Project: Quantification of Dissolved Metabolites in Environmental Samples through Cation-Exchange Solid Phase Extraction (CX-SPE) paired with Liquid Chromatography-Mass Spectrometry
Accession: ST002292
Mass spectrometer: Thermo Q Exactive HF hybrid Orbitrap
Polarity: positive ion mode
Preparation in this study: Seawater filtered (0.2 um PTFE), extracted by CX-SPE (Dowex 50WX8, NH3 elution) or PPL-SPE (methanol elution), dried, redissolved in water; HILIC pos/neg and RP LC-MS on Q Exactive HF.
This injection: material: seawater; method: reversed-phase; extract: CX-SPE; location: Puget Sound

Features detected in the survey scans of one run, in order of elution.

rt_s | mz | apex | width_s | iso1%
37 | 109.522 | 3.1e5 | 2 | -
37 | 128.107 | 1.4e5 | 1 | -
37 | 177.055 | 1.1e5 | 3 | -
38 | 123.044 | 3.9e5 | 2 | -
38 | 94.046 | 3.8e5 | 2 | -
38 | 186.185 | 9.5e4 | 2 | -
38 | 152.995 | 9.3e4 | 1 | -
38 | 186.956 | 4.5e5 | 2 | -
38 | 391.285 | 3.9e5 | 1 | -
38 | 413.267 | 3.2e5 | 2 | -
38 | 111.985 | 3.2e5 | 1 | -
38 | 174.957 | 3.1e5 | 2 | -
38 | 181.015 | 3.1e5 | 1 | -
38 | 358.854 | 2.9e5 | 1 | -
38 | 422.769 | 2.4e5 | 1 | -
38 | 292.864 | 2.2e5 | 3 | -
38 | 110.009 | 2.1e5 | 1 | -
38 | 226.891 | 2.0e5 | 1 | -
38 | 366.808 | 2.0e5 | 2 | -
38 | 424.766 | 1.6e5 | 1 | -
38 | 193.131 | 1.6e5 | 2 | -
38 | 250.051 | 1.5e5 | 3 | -
38 | 131.974 | 1.0e5 | 1 | -
38 | 99.513 | 3.2e5 | 1 | -
38 | 348.825 | 2.7e5 | 3 | -
38 | 128.019 | 2.6e5 | 2 | -
38 | 193.974 | 2.0e5 | 4 | -
38 | 182.033 | 2.0e5 | 1 | -
38 | 350.822 | 1.7e5 | 3 | -
38 | 186.981 | 1.7e5 | 2 | -
38 | 263.906 | 1.2e5 | 2 | -
38 | 298.886 | 1.2e5 | 2 | -
38 | 240.850 | 6.9e4 | 2 | -
39 | 396.755 | 4.5e5 | 2 | -
39 | 342.791 | 3.1e5 | 2 | -
39 | 400.749 | 2.9e5 | 2 | -
39 | 296.935 | 2.9e5 | 2 | -
39 | 454.714 | 2.9e5 | 2 | -
39 | 156.984 | 2.7e5 | 2 | -
39 | 141.955 | 2.4e5 | 2 | -
39 | 238.853 | 2.2e5 | 3 | -
39 | 172.957 | 1.8e5 | 3 | -
39 | 572.628 | 1.8e5 | 2 | -
39 | 268.865 | 1.8e5 | 3 | -
39 | 406.784 | 1.7e5 | 2 | -
39 | 296.812 | 1.7e5 | 2 | -
39 | 408.781 | 1.6e5 | 2 | -
39 | 175.913 | 1.5e5 | 2 | -
39 | 632.584 | 1.4e5 | 1 | -
39 | 326.823 | 1.4e5 | 2 | -
39 | 270.862 | 1.3e5 | 2 | -
39 | 198.011 | 1.3e5 | 2 | -
39 | 172.978 | 1.2e5 | 3 | -
39 | 354.771 | 1.2e5 | 2 | -
39 | 356.891 | 1.2e5 | 1 | -
39 | 460.705 | 1.2e5 | 1 | -
39 | 298.809 | 1.2e5 | 1 | -
39 | 257.872 | 1.0e5 | 1 | -
39 | 275.992 | 1.0e5 | 2 | -
39 | 376.750 | 8.4e4 | 2 | -
39 | 139.497 | 4.1e5 | 2 | -
39 | 186.965 | 4.0e5 | 3 | -
39 | 223.929 | 3.9e5 | 2 | -
39 | 308.763 | 3.7e5 | 2 | -
39 | 250.804 | 3.4e5 | 2 | -
39 | 458.708 | 3.2e5 | 2 | -
39 | 272.872 | 2.8e5 | 2 | -
39 | 118.984 | 2.8e5 | 2 | -
39 | 310.760 | 2.7e5 | 2 | -
39 | 214.913 | 2.7e5 | 2 | -
39 | 109.979 | 2.6e5 | 2 | -
39 | 514.670 | 2.6e5 | 2 | -
39 | 366.722 | 2.5e5 | 2 | -
39 | 306.766 | 2.5e5 | 2 | -
39 | 98.919 | 2.5e5 | 3 | -
39 | 154.908 | 2.4e5 | 2 | -
39 | 248.807 | 2.4e5 | 2 | -
39 | 173.916 | 2.3e5 | 2 | -
39 | 192.845 | 2.2e5 | 2 | -
39 | 190.848 | 2.1e5 | 2 | -
39 | 516.667 | 2.1e5 | 2 | -
39 | 231.875 | 2.0e5 | 2 | -
39 | 424.680 | 2.0e5 | 1 | -
39 | 233.872 | 2.0e5 | 1 | -
39 | 274.869 | 1.9e5 | 2 | -
39 | 154.967 | 1.9e5 | 3 | -
39 | 330.830 | 1.9e5 | 2 | -
39 | 291.831 | 1.8e5 | 1 | -
39 | 426.677 | 1.8e5 | 2 | -
39 | 168.954 | 1.7e5 | 3 | -
39 | 574.625 | 1.5e5 | 2 | -
39 | 289.834 | 1.5e5 | 1 | -
39 | 200.877 | 1.5e5 | 2 | -
39 | 252.801 | 1.5e5 | 2 | -
39 | 390.786 | 1.5e5 | 1 | -
39 | 512.673 | 1.5e5 | 1 | -
39 | 214.943 | 1.4e5 | 2 | -
39 | 290.788 | 1.3e5 | 1 | -
39 | 364.724 | 1.3e5 | 1 | -
39 | 484.636 | 1.2e5 | 1 | -
